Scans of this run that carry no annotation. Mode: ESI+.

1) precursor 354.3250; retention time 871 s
strong (>30%): 113.0780 313.2911 331.3025
medium (5-30%): 77.0068 99.0619 117.0738 131.0889 295.2824 314.2938 332.3071

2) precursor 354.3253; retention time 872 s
strong (>30%): 117.0724 313.2921 331.3019
medium (5-30%): 77.0052 99.0620 101.0409 113.0776 131.0896 295.2814 332.3043

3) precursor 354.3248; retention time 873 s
strong (>30%): 313.2924 331.3011
medium (5-30%): 75.0266 99.0636 113.0784 117.0733 131.0891 295.2830 314.2941 332.3048

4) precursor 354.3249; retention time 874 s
strong (>30%): 99.0625 113.0779 117.0732 131.0892 295.2808 313.2920 331.3021
medium (5-30%): 75.0266 314.2952 332.3074

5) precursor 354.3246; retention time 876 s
strong (>30%): 131.0900 313.2932 331.3027 332.3040
medium (5-30%): 77.0062 99.0622 113.0787 117.0726 295.2809 314.2975

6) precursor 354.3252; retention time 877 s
strong (>30%): 113.0797 295.2819 313.2910 331.3024
medium (5-30%): 77.0047 99.0626 117.0731 131.0885 314.2961 332.3038

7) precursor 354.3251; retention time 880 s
strong (>30%): 313.2911 331.3017
medium (5-30%): 77.0050 99.0624 113.0771 117.0731 131.0882 295.2799 314.2944 332.3040

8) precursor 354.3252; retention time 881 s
strong (>30%): 113.0778 313.2912 331.3024 332.3051
medium (5-30%): 99.0624 117.0725 131.0876 147.0836 295.2818 314.2930

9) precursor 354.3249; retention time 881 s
strong (>30%): 313.2904 331.3015
medium (5-30%): 77.0061 99.0620 113.0781 117.0725 131.0876 295.2810 314.2953 332.3062

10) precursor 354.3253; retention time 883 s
strong (>30%): 131.0884 313.2924 331.3022
medium (5-30%): 77.0057 99.0629 113.0782 117.0722 147.0840 295.2823 332.3049

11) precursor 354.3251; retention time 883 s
strong (>30%): 313.2912 331.3019
medium (5-30%): 75.0259 99.0621 113.0780 117.0729 131.0893 295.2801 314.2917 332.3037

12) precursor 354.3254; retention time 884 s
strong (>30%): 313.2924 331.3025
medium (5-30%): 77.0048 99.0634 113.0775 117.0730 131.0888 295.2806 314.2939 332.3060

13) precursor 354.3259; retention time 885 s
strong (>30%): 113.0780 131.0892 313.2927 331.3028
medium (5-30%): 77.0055 99.0624 117.0732 295.2809 314.2966 332.3047

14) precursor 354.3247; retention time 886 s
strong (>30%): 99.0622 313.2914 331.3021 354.3197
medium (5-30%): 113.0778 117.0740 131.0885 295.2824 314.2959 332.3040

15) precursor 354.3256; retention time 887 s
strong (>30%): 295.2820 313.2907 331.3026
medium (5-30%): 77.0060 99.0620 113.0771 117.0729 131.0893 314.2957 332.3053

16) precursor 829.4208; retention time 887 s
strong (>30%): 715.3018 716.3008 755.3345 773.3446
medium (5-30%): 340.1592 434.1957 739.3342 740.3405 756.3378 774.3420

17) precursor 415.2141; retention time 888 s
strong (>30%): 387.1758 387.6787
medium (5-30%): 388.1779 415.2081
weak (<5%): 387.7221

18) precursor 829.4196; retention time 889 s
strong (>30%): 715.3066 716.3004 755.3375 773.3445
medium (5-30%): 434.1990 684.2834 739.3266 756.3377 771.3658 774.3394

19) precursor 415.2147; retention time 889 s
strong (>30%): 387.1752 387.6772
medium (5-30%): 69.0736 337.2620 358.1505 378.1747 378.6681 387.7163 388.1793 388.6786

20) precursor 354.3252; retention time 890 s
strong (>30%): 131.0897 313.2915 331.3019
medium (5-30%): 77.0057 99.0620 113.0773 117.0737 295.2814 314.2936 332.3038

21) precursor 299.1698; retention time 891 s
strong (>30%): 243.1032 256.2621 257.2503 257.2644
medium (5-30%): 233.9028 241.0904 257.1156 258.1223 297.1091 297.1460

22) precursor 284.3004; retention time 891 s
strong (>30%): 229.0497
medium (5-30%): 217.9366 222.8679 233.9030 241.8727 243.8817 245.8791 261.8926 282.2238 282.2701

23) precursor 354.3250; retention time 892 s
strong (>30%): 313.2919 331.3020
medium (5-30%): 77.0048 99.0618 113.0777 117.0730 131.0886 295.2817 314.2928 332.3035

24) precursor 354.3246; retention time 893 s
strong (>30%): 249.1864 313.2910 331.3027
medium (5-30%): 99.0617 113.0775 117.0731 131.0885 161.0975 295.2825 332.3042

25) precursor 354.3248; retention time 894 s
strong (>30%): 131.0883 313.2915 331.3022
medium (5-30%): 99.0626 113.0775 117.0733 249.1821 295.2821 314.2928 332.3035

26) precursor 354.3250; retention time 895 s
strong (>30%): 313.2917 331.3012
medium (5-30%): 77.0051 99.0614 113.0779 131.0887 249.1839 295.2817 314.2935 332.3067

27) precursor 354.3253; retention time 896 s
strong (>30%): 313.2925 331.3032
medium (5-30%): 77.0066 99.0621 113.0779 117.0730 131.0898 295.2814 314.2970 332.3064

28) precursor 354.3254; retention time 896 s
strong (>30%): 313.2923 331.3020
medium (5-30%): 77.0059 99.0623 113.0783 117.0727 131.0880 295.2814 314.2908 332.3062

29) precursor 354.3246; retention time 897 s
strong (>30%): 99.0625 313.2909 331.3018
medium (5-30%): 77.0055 113.0774 117.0726 131.0886 295.2798 314.2959 332.3031

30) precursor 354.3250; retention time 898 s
strong (>30%): 313.2920 331.3018
medium (5-30%): 77.0062 99.0623 113.0781 117.0732 131.0893 295.2812 314.2946 332.3041

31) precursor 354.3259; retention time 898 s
strong (>30%): 313.2922 331.3018
medium (5-30%): 77.0054 99.0623 113.0775 117.0729 131.0891 295.2797 314.2944 332.3018

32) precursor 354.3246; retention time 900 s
strong (>30%): 99.0629 113.0783 131.0891 313.2906 331.3022
medium (5-30%): 77.0050 117.0733 295.2791 314.2949 332.3038

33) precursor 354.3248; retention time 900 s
strong (>30%): 113.0782 313.2923 331.3019
medium (5-30%): 77.0055 99.0634 117.0727 131.0882 295.2814 314.2955 332.3037

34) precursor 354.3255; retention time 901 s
strong (>30%): 313.2915 331.3022
medium (5-30%): 77.0051 99.0620 113.0773 117.0735 131.0877 295.2817 314.2949 332.3053

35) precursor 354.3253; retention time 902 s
strong (>30%): 131.0884 295.2805 313.2914 331.3017
medium (5-30%): 77.0061 99.0614 113.0776 117.0726 314.2964 332.3063

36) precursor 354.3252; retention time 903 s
strong (>30%): 99.0625 131.0887 313.2924 331.3011
medium (5-30%): 77.0054 113.0782 117.0725 147.0833 295.2808 332.3041

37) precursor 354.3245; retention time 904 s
strong (>30%): 113.0781 117.0733 131.0895 313.2915 331.3019
medium (5-30%): 77.0051 99.0617 295.2796 314.2934 332.3031

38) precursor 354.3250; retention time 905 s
strong (>30%): 113.0787 313.2907 331.3026
medium (5-30%): 75.0260 99.0621 117.0722 131.0882 295.2796 314.2944 332.3047

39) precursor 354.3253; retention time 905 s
strong (>30%): 131.0885 313.2922 331.3015 332.3065
medium (5-30%): 77.0054 99.0621 113.0780 117.0727 295.2812 314.2936

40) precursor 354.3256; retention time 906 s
strong (>30%): 313.2908 331.3022
medium (5-30%): 77.0056 99.0621 113.0776 117.0726 131.0886 295.2813 314.2937 332.3038

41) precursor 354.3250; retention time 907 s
strong (>30%): 313.2919 331.3022
medium (5-30%): 77.0051 99.0622 113.0784 117.0735 131.0882 295.2820 314.2945 332.3073

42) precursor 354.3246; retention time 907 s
strong (>30%): 313.2922 331.3019 354.3194
medium (5-30%): 99.0625 113.0783 117.0718 131.0891 295.2811 314.2928 332.3025

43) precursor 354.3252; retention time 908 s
strong (>30%): 313.2916 331.3023
medium (5-30%): 99.0622 101.0414 113.0776 117.0731 131.0884 295.2816 314.2941 332.3044

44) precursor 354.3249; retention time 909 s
strong (>30%): 313.2916 331.3018
medium (5-30%): 77.0056 99.0621 113.0783 117.0725 131.0891 295.2809 314.2929 332.3042

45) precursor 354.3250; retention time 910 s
strong (>30%): 99.0617 113.0776 117.0729 295.2809 313.2899 331.3015
medium (5-30%): 129.0753 131.0877 314.2941 332.3029

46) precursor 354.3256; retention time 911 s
strong (>30%): 313.2921 331.3020
medium (5-30%): 77.0053 99.0617 113.0780 117.0721 131.0877 295.2809 314.2927 332.3043

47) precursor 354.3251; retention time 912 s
strong (>30%): 313.2926 331.3027
medium (5-30%): 99.0624 113.0780 117.0734 131.0892 147.0833 295.2820 314.2949 332.3052

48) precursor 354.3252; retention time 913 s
strong (>30%): 295.2808 313.2919 331.3017
medium (5-30%): 77.0058 99.0631 113.0780 117.0732 131.0885 314.2956 332.3061

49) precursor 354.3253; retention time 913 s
strong (>30%): 313.2918 331.3026
medium (5-30%): 77.0056 99.0624 113.0770 117.0737 131.0882 295.2834 314.2959 332.3056

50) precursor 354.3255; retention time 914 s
strong (>30%): 313.2918 331.3025
medium (5-30%): 77.0055 99.0625 113.0785 117.0731 131.0887 295.2806 314.2942 332.3044

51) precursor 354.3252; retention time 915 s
strong (>30%): 313.2912 331.3027
medium (5-30%): 77.0056 99.0619 113.0776 117.0726 131.0889 295.2816 314.2940 332.3048

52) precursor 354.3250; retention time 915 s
strong (>30%): 313.2926 331.3017 332.3055
medium (5-30%): 77.0056 99.0619 113.0782 117.0725 131.0882 295.2816 314.2956

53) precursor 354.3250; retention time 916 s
strong (>30%): 99.0625 113.0781 117.0734 131.0885 295.2814 313.2914 331.3022
medium (5-30%): 75.0272 314.2953 332.3043

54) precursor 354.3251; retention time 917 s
strong (>30%): 313.2912 331.3021
medium (5-30%): 77.0063 99.0624 113.0779 117.0722 131.0889 295.2809 314.2931 332.3019

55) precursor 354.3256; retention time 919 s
strong (>30%): 99.0627 113.0778 313.2917 331.3011
medium (5-30%): 101.0409 117.0725 131.0891 295.2812 314.2926 332.3040

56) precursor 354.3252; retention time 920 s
strong (>30%): 313.2906 331.3019
medium (5-30%): 77.0053 99.0621 113.0778 117.0731 131.0881 295.2800 314.2931 332.3039

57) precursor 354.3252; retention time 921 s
strong (>30%): 313.2908 331.3025
medium (5-30%): 77.0056 99.0626 113.0779 117.0737 131.0893 295.2814 314.2954 332.3044

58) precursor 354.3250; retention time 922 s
strong (>30%): 313.2918 331.3024
medium (5-30%): 77.0057 99.0622 113.0782 117.0736 131.0890 295.2806 314.2953 332.3053

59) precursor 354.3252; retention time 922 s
strong (>30%): 313.2913 331.3026
medium (5-30%): 77.0058 99.0622 113.0782 117.0721 131.0893 295.2812 314.2953 332.3056

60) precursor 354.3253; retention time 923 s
strong (>30%): 313.2914 331.3026
medium (5-30%): 75.0259 99.0624 113.0777 117.0738 131.0886 295.2818 314.2942 332.3054

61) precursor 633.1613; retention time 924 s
strong (>30%): 223.0623 225.0621 283.0516 299.0646 355.0686 356.0711 357.0690 358.0656 373.0950 374.1055

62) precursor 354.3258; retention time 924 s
strong (>30%): 131.0892 295.2804 313.2924 331.3024
medium (5-30%): 77.0054 99.0619 113.0787 117.0734 314.2953 332.3061

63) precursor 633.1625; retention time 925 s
strong (>30%): 223.0633 225.0636 355.0673 356.0688 357.0682 358.0696 359.0659 373.1004 374.1013 375.0933

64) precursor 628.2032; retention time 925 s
strong (>30%): 223.0635 355.0693 356.0694 371.1001
medium (5-30%): 285.0101 297.0813 299.0625 357.0689 359.0297 372.1028

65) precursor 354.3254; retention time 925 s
strong (>30%): 99.0624 113.0777 131.0886 313.2909 331.3027
medium (5-30%): 77.0053 117.0727 147.0825 295.2819 332.3036

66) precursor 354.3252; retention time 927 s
strong (>30%): 313.2921 331.3022
medium (5-30%): 77.0059 99.0621 113.0779 117.0726 131.0888 295.2832 314.2950 332.3053

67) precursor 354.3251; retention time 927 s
strong (>30%): 313.2906 331.3018
medium (5-30%): 75.0260 99.0620 113.0778 117.0725 131.0878 295.2806 314.2945 332.3018

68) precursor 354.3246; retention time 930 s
strong (>30%): 131.0887 313.2918 331.3018
medium (5-30%): 77.0056 99.0627 113.0775 117.0726 295.2807 314.2944 332.3051

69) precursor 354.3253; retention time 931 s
strong (>30%): 313.2918 331.3025 332.3051
medium (5-30%): 77.0054 99.0624 113.0780 117.0724 131.0886 295.2800 314.2942

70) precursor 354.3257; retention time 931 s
strong (>30%): 313.2928 331.3034
medium (5-30%): 77.0054 99.0627 113.0783 117.0730 131.0888 295.2818 314.2934 332.3036

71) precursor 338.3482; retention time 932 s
strong (>30%): 256.2636
medium (5-30%): 257.2665 298.3088
weak (<5%): 88.0752 102.0907 109.1064 238.2550 258.2771 258.8641 299.3137

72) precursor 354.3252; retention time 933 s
strong (>30%): 99.0623 113.0785 313.2924 331.3034
medium (5-30%): 75.0262 117.0733 131.0891 295.2797 314.2943 332.3043

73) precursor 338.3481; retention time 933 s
strong (>30%): 256.2638 298.3096
medium (5-30%): 257.2674 299.3185
weak (<5%): 83.0877 184.8854 190.9507 218.8768 258.8575 276.8735

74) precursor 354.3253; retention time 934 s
strong (>30%): 113.0783 131.0882 295.2824 313.2909 331.3026
medium (5-30%): 77.0056 99.0621 117.0726 314.2911 332.3035

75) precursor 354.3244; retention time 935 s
strong (>30%): 313.2918 331.3027
medium (5-30%): 99.0627 113.0780 117.0733 131.0887 295.2781 314.2927 332.3050 354.3203

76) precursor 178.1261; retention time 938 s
strong (>30%): 178.1227
medium (5-30%): 101.0034 119.0488 135.9298 176.0711
weak (<5%): 91.0577 102.0017 132.9636 136.0750 176.1116

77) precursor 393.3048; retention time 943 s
strong (>30%): 149.0236
medium (5-30%): 150.0250 167.0348 281.1750
weak (<5%): 71.0866 151.0303 168.0398 391.3032

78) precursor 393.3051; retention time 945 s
strong (>30%): 149.0241
medium (5-30%): 150.0270 167.0341

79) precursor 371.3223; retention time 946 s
strong (>30%): 101.0600 111.0437 129.0546 147.0646
medium (5-30%): 83.0532 130.0562 241.1790
weak (<5%): 149.0570 285.0096 355.0678

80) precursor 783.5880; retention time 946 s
strong (>30%): 393.2975 413.2667
medium (5-30%): 394.3010 414.2693
weak (<5%): 364.1537 395.3010 415.2709

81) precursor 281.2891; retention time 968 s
strong (>30%): 113.0963
medium (5-30%): 95.0846 109.1026 114.0993 149.0240
weak (<5%): 85.0646 95.1018 97.1015 123.1159 239.2336

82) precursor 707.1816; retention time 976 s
strong (>30%): 223.0650 299.0685 355.0677 356.0663 357.0703 361.0243 372.0998 373.0996 431.0872 432.0812

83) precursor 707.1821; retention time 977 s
strong (>30%): 223.0620 299.0597 300.0716 355.0688 357.0713 358.0744 359.0722 371.1068 373.1052 431.0820

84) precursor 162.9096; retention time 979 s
strong (>30%): 115.9629 124.0865 162.9092
medium (5-30%): 85.0705 114.9570 117.9629 119.9559 127.9776 142.9604 157.9613

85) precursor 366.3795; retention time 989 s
strong (>30%): 284.2940
medium (5-30%): 285.3000
weak (<5%): 88.0769 102.0905 199.9697 282.3138 284.3519 286.3029

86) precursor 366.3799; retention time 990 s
strong (>30%): 284.2941
medium (5-30%): 88.0743 285.2965
weak (<5%): 83.0860 102.0909

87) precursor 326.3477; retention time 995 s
strong (>30%): 243.8832 261.8932 263.8882
medium (5-30%): 233.8951 244.8926 245.8858 264.8910 279.9098 282.2814 284.9110

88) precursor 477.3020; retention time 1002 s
strong (>30%): 253.0422 309.1050 365.1676
medium (5-30%): 147.1171 310.1102 366.1710 421.2288
weak (<5%): 254.0451 327.1154 422.2307

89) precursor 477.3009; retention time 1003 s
strong (>30%): 253.0409 309.1053 365.1672
medium (5-30%): 310.1094 366.1696 421.2287
weak (<5%): 147.1174 171.0153 254.0467 422.2307

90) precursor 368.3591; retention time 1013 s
strong (>30%): 282.3154 326.3431
medium (5-30%): 283.3200 308.3293 327.3483 366.3690
weak (<5%): 184.8936 284.3199 312.3249 324.3287

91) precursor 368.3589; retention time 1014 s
strong (>30%): 282.3156 326.3413
medium (5-30%): 283.3196 308.3294 327.3435

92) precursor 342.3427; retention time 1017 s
strong (>30%): 282.3148
medium (5-30%): 283.3195 340.3537
weak (<5%): 340.1543 340.4000

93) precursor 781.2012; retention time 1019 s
strong (>30%): 299.0581 301.0632 355.0694 356.0663 357.0647 358.0692 371.1017 373.1009 374.0991 431.0901

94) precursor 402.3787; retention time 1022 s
strong (>30%): 150.0912
medium (5-30%): 132.0795 133.0835 151.0962 184.8882 190.9001 191.9073 192.9017 351.8228 400.3081

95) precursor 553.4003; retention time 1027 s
strong (>30%): 313.1810
medium (5-30%): 263.1994 314.1829
weak (<5%): 315.1753 551.6317

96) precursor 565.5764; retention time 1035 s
strong (>30%): 281.2946 282.2796 299.3051 309.3257 310.3105 327.3358
medium (5-30%): 283.2821 300.3084 311.3120 328.3404

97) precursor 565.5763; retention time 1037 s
strong (>30%): 281.2949 282.2793 299.3050 309.3254 310.3106 327.3362
medium (5-30%): 283.2821 300.3073 311.3141 328.3393

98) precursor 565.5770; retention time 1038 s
strong (>30%): 281.2952 282.2797 299.3053 309.3250 310.3106 327.3366
medium (5-30%): 283.2825 300.3087 311.3132 328.3393

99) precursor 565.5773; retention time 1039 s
strong (>30%): 281.2950 282.2791 299.3046 309.3260 310.3106 327.3367
medium (5-30%): 283.2829 300.3089 311.3140 328.3381

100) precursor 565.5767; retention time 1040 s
strong (>30%): 281.2941 282.2792 299.3054 309.3260 310.3107 327.3359
medium (5-30%): 283.2823 300.3079 311.3129 328.3395

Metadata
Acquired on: Maxis II HD Bruker q-TOF
Method: filtering window 5 Da
Material: NIH natural products library plate 15
Dataset: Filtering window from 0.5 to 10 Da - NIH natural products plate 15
